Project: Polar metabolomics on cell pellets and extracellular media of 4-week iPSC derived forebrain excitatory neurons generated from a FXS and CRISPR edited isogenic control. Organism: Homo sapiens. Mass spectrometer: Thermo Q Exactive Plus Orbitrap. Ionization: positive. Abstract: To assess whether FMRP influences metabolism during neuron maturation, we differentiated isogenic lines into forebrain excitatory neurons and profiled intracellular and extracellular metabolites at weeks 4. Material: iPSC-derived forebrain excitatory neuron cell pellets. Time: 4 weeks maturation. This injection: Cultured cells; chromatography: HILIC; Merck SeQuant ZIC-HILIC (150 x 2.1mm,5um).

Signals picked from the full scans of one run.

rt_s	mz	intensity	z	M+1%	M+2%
22	88.076	4.4e6	-	-	-
22	116.071	2.0e6	-	-	-
26	74.097	3.6e6	-	-	-
28	171.149	3.1e6	-	-	-
29	116.071	1.7e6	-	-	-
32	74.097	3.6e6	-	-	-
35	171.149	2.9e6	-	-	-
36	116.071	2.0e6	-	-	-
41	88.076	3.8e6	-	-	-
41	171.149	2.9e6	-	-	-
47	116.071	2.1e6	-	-	-
79	116.071	2.0e6	-	-	-
80	74.097	2.7e6	-	-	-
89	104.108	1.1e6	-	-	-
90	171.149	3.0e6	-	-	-
90	130.159	2.4e6	-	-	-
98	128.954	1.5e7	-	-	-
98	132.077	1.2e7	1	4	2
98	74.097	9.7e6	-	-	-
98	88.076	8.4e6	-	-	-
98	116.071	6.9e6	1	7	-
98	171.149	4.3e6	-	-	-
98	144.928	2.5e6	-	-	-
98	168.946	1.5e6	-	-	-
98	118.087	1.3e6	-	-	-
98	234.918	1.3e6	-	-	-
99	130.159	2.5e6	-	-	-
99	98.072	1.8e6	-	-	-
99	97.077	1.8e6	1	7	-
101	104.107	1.9e6	1	6	-
101	73.077	1.5e6	-	-	-
106	130.159	2.4e6	-	-	-
108	116.144	1.9e6	1	8	-
112	222.116	4.0e6	1	10	-
114	840.575	1.6e6	1	51	29
114	812.545	1.4e6	1	47	-
114	627.536	1.4e6	1	42	-
114	838.560	1.2e6	1	46	-
115	702.214	2.9e6	1	63	47
115	708.512	2.2e6	1	43	13
115	850.251	1.9e6	1	81	69
116	663.454	1.2e7	1	44	11
116	680.481	7.8e6	1	42	10
116	628.195	2.7e6	1	56	43
116	768.554	2.7e6	1	48	-
116	776.233	2.7e6	1	71	61
116	752.559	2.2e6	1	44	-
116	750.544	1.9e6	1	43	-
116	554.177	1.8e6	1	44	30
116	84.509	1.7e6	-	-	-
116	724.528	1.4e6	1	54	-
116	924.270	1.3e6	-	-	-
116	766.538	1.3e6	1	50	-
116	925.271	1.3e6	1	90	52
118	371.101	1.8e6	1	31	17
119	786.601	1.3e7	1	50	-
119	782.570	8.1e6	1	44	-
119	784.585	7.2e6	1	44	-
119	808.586	6.1e6	1	47	-
119	810.601	6.0e6	1	50	-
119	84.509	2.3e6	-	-	-
119	836.616	1.3e6	1	53	-
119	84.285	1.1e6	-	-	-
121	760.585	4.8e7	1	50	-
121	732.554	3.9e7	1	43	-
121	758.570	2.4e7	1	44	-
121	706.539	6.5e6	-	-	-
121	756.554	4.6e6	1	48	-
121	812.615	2.6e6	1	51	-
121	746.569	2.2e6	1	45	-
121	780.554	2.2e6	1	51	-
121	81.395	2.0e6	-	-	-
121	488.359	1.4e6	1	29	-
121	744.554	1.3e6	-	-	-
122	730.539	1.3e7	1	48	-
122	393.286	9.8e6	1	24	-
122	536.166	7.0e6	1	47	29
122	376.259	5.4e6	1	23	-
122	356.280	4.0e6	1	23	-
122	400.306	3.8e6	1	23	-
122	444.332	2.8e6	1	26	-
122	728.523	1.9e6	1	48	-
122	237.112	1.6e6	-	-	-
123	404.207	3.3e7	1	25	4
123	734.569	1.6e7	1	45	12
123	105.070	1.1e7	1	8	-
123	267.123	7.3e6	1	15	-
123	610.185	5.0e6	1	56	38
123	121.065	3.8e6	1	13	-
123	704.523	3.4e6	1	45	-
123	684.203	2.7e6	1	54	-
123	118.065	2.2e6	-	-	-
123	402.249	1.9e6	1	20	-
123	400.233	1.8e6	-	-	-
123	113.060	1.3e6	-	-	-
123	318.191	1.2e6	-	-	-
123	111.081	1.2e6	-	-	-
123	430.203	1.2e6	-	-	-
123	415.212	1.1e6	-	-	-
125	387.180	7.1e7	1	24	4
125	432.238	1.5e7	1	25	5
125	219.138	1.2e7	1	17	-
125	283.118	7.6e6	1	15	-
125	243.183	7.4e6	2	26	-
125	119.050	4.5e6	1	10	-
125	123.081	4.0e6	-	-	-
125	403.175	3.5e6	1	36	-
125	707.542	2.9e6	1	26	-
125	97.065	2.3e6	-	-	-
125	91.055	2.1e6	-	-	-
125	184.074	2.0e6	-	-	-
125	195.138	1.6e6	-	-	-
125	718.538	1.6e6	-	-	-
125	369.170	1.6e6	1	22	-
125	121.102	1.6e6	-	-	-
125	95.086	1.5e6	-	-	-
125	109.102	1.5e6	-	-	-
125	165.091	1.3e6	-	-	-
125	265.107	1.3e6	-	-	-
125	281.102	1.2e6	-	-	-
125	385.165	1.2e6	-	-	-
125	413.177	1.1e6	-	-	-
126	470.144	6.1e7	1	18	4
126	316.212	1.1e7	1	14	-
126	206.104	8.2e6	1	10	-
126	87.045	4.7e6	-	-	-
126	254.160	4.0e6	-	-	-
126	788.615	3.7e6	1	48	14
126	136.062	3.6e6	-	-	-
126	298.186	2.4e6	-	-	-
126	265.047	2.4e6	-	-	-
126	255.159	2.2e6	-	-	-
126	228.196	2.2e6	-	-	-
126	420.202	2.1e6	1	34	-
126	401.160	1.6e6	-	-	-
126	327.159	1.6e6	-	-	-
126	448.233	1.5e6	1	29	-
126	269.138	1.5e6	-	-	-
126	344.186	1.5e6	-	-	-
126	177.091	1.3e6	-	-	-
126	320.207	1.1e6	-	-	-
128	284.207	4.2e8	1	13	1
128	267.180	2.5e7	1	16	4
128	328.233	7.8e6	1	15	-
128	703.575	4.8e6	1	35	15
128	177.112	2.8e6	-	-	-
128	193.144	1.6e6	-	-	-
128	732.608	1.4e6	1	41	-
128	686.204	1.2e6	-	-	-
129	240.181	9.7e8	1	11	1
129	223.154	2.1e8	1	10	1
129	103.076	4.7e7	1	6	-
129	268.212	2.7e7	1	13	-
129	147.102	2.2e7	1	8	-
129	312.238	6.6e6	-	-	-
129	241.178	3.7e6	-	-	-
129	191.128	2.2e6	-	-	-
129	241.165	1.8e6	-	-	-
129	210.170	1.5e6	-	-	-
129	419.170	1.3e6	-	-	-
131	289.162	4.4e6	-	-	-
131	305.136	3.1e6	-	-	-
131	245.136	2.7e6	-	-	-
131	261.110	1.3e6	-	-	-
132	731.607	2.7e6	-	-	-
132	223.145	1.2e6	-	-	-
133	217.123	1.2e6	-	-	-
133	240.157	1.2e6	-	-	-
135	496.340	2.4e6	1	23	-
135	372.259	1.1e6	-	-	-
136	270.191	1.0e7	1	14	-
136	253.165	9.4e6	1	12	-
138	254.196	3.1e6	1	14	-
139	209.139	1.0e8	1	10	1
139	226.165	2.0e7	1	11	-
139	226.180	5.4e6	1	14	-
139	244.191	3.3e6	-	-	-
140	388.254	1.4e6	-	-	-
140	758.222	1.3e6	-	-	-
143	86.097	7.3e6	-	-	-
143	133.086	5.3e6	1	10	-
143	89.060	3.1e6	-	-	-
143	558.249	2.8e6	1	30	-
143	344.228	1.4e6	-	-	-
145	165.112	5.3e7	1	8	1
145	182.139	1.1e7	1	6	-
145	302.196	7.5e6	1	16	-
145	130.087	2.9e6	-	-	-
145	526.222	1.8e6	1	28	-
145	179.107	1.7e6	-	-	-
145	369.352	1.7e6	1	24	-
145	300.202	1.5e6	-	-	-
145	174.113	1.4e6	-	-	-
145	283.175	1.3e6	-	-	-
145	239.140	1.2e6	-	-	-
146	400.102	3.3e7	1	15	2
146	195.123	5.4e6	1	10	-
146	177.128	4.7e6	1	12	-
146	171.113	3.9e6	1	10	-
146	161.096	3.8e6	1	12	-
